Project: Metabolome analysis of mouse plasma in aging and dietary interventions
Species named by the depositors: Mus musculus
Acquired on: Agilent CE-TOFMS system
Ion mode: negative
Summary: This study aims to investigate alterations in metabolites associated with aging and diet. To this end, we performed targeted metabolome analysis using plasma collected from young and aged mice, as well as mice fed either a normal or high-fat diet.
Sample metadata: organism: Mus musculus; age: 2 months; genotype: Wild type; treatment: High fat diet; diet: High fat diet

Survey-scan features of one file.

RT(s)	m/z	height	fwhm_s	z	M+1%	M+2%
700	120.459	4.1e3	4	-	-	-
700	123.989	1.9e3	21	-	-	-
700	60.229	6.0e3	6	-	-	-
700	92.291	3.5e3	7	-	-	-
701	60.202	6.2e3	8	-	-	-
701	92.190	5.4e3	16	-	-	-
702	60.654	3.3e3	6	-	-	-
702	92.313	3.2e3	4	-	-	-
702	121.663	1.5e3	6	-	-	-
702	683.019	1.4e3	4	-	-	-
702	121.623	1.6e3	7	-	-	-
703	120.549	3.6e3	7	-	-	-
703	120.727	3.0e3	5	-	-	-
704	122.036	2.4e3	5	-	-	-
704	61.792	1.5e3	5	-	-	-
704	66.001	1.3e3	13	-	-	-
705	683.011	1.6e3	57	-	-	-
705	121.830	1.4e3	6	-	-	-
706	118.451	1.8e3	5	-	-	-
706	118.584	1.8e3	3	-	-	-
706	120.843	2.6e3	6	-	-	-
706	60.963	2.5e3	16	-	-	-
706	121.361	1.9e3	7	-	-	-
707	62.028	2.9e3	9	-	-	-
708	59.914	8.0e3	5	-	-	-
708	120.172	7.3e3	8	-	-	-
708	120.791	2.8e3	4	-	-	-
708	106.021	1.7e3	4	-	-	-
709	61.655	1.8e3	6	-	-	-
709	118.964	1.6e3	4	-	-	-
710	92.368	3.0e3	6	-	-	-
710	60.166	6.8e3	24	-	-	-
712	682.018	3.8e3	20	-	-	-
713	207.016	3.2e3	6	-	-	-
713	91.038	2.3e3	3	-	-	-
713	63.004	2.0e3	6	-	-	-
713	106.025	1.7e3	6	-	-	-
713	77.023	1.7e3	21	-	-	-
714	60.409	4.5e3	5	-	-	-
714	61.796	1.7e3	7	-	-	-
714	58.682	4.0e3	6	-	-	-
714	120.555	3.4e3	6	-	-	-
714	60.677	3.2e3	9	-	-	-
715	121.637	1.7e3	11	-	-	-
716	60.944	2.5e3	8	-	-	-
716	118.856	1.6e3	9	-	-	-
716	121.662	1.5e3	3	-	-	-
716	118.723	1.7e3	7	-	-	-
717	92.448	2.4e3	9	-	-	-
718	118.970	1.8e3	7	-	-	-
718	121.906	1.3e3	3	-	-	-
718	61.377	2.1e3	7	-	-	-
718	121.361	2.0e3	9	-	-	-
718	92.610	1.6e3	10	-	-	-
719	119.936	6.5e3	3	-	-	-
719	121.175	2.2e3	4	-	-	-
719	61.696	1.5e3	3	-	-	-
720	60.184	6.8e3	9	-	-	-
720	120.593	3.6e3	9	-	-	-
720	120.728	3.0e3	6	-	-	-
720	123.993	1.7e3	5	-	-	-
721	59.940	7.8e3	6	-	-	-
721	61.595	1.7e3	5	-	-	-
721	61.952	1.4e3	7	-	-	-
722	60.631	3.4e3	7	-	-	-
722	60.904	2.6e3	5	-	-	-
722	61.349	2.1e3	8	-	-	-
722	120.881	2.5e3	5	-	-	-
723	60.288	5.4e3	7	-	-	-
723	60.482	4.2e3	7	-	-	-
723	194.988	2.3e3	20	-	-	-
723	124.035	2.2e3	17	-	-	-
724	92.386	2.8e3	8	-	-	-
724	118.432	1.9e3	6	-	-	-
724	209.030	5.6e3	3	-	-	-
724	60.455	4.3e3	9	-	-	-
725	121.778	1.5e3	6	-	-	-
726	123.990	1.8e3	10	-	-	-
726	121.598	1.6e3	4	-	-	-
726	92.576	1.7e3	5	-	-	-
726	65.999	1.4e3	16	-	-	-
727	61.902	1.4e3	13	-	-	-
728	60.672	3.4e3	7	-	-	-
728	61.509	1.8e3	13	-	-	-
728	118.933	1.7e3	17	-	-	-
728	61.792	1.7e3	11	-	-	-
728	94.016	4.8e3	185	-	-	-
728	150.048	1.7e3	37	-	-	-
729	120.242	5.8e3	10	-	-	-
729	120.466	4.0e3	7	-	-	-
729	118.286	2.0e3	8	-	-	-
730	58.660	4.0e3	5	-	-	-
730	58.571	3.2e3	7	-	-	-
730	120.210	5.8e3	5	-	-	-
730	106.021	2.0e3	22	-	-	-
730	150.043	1.4e3	3	-	-	-
732	61.326	2.1e3	8	-	-	-
732	92.677	1.4e3	5	-	-	-
733	61.691	1.5e3	5	-	-	-
733	121.752	1.5e3	4	-	-	-
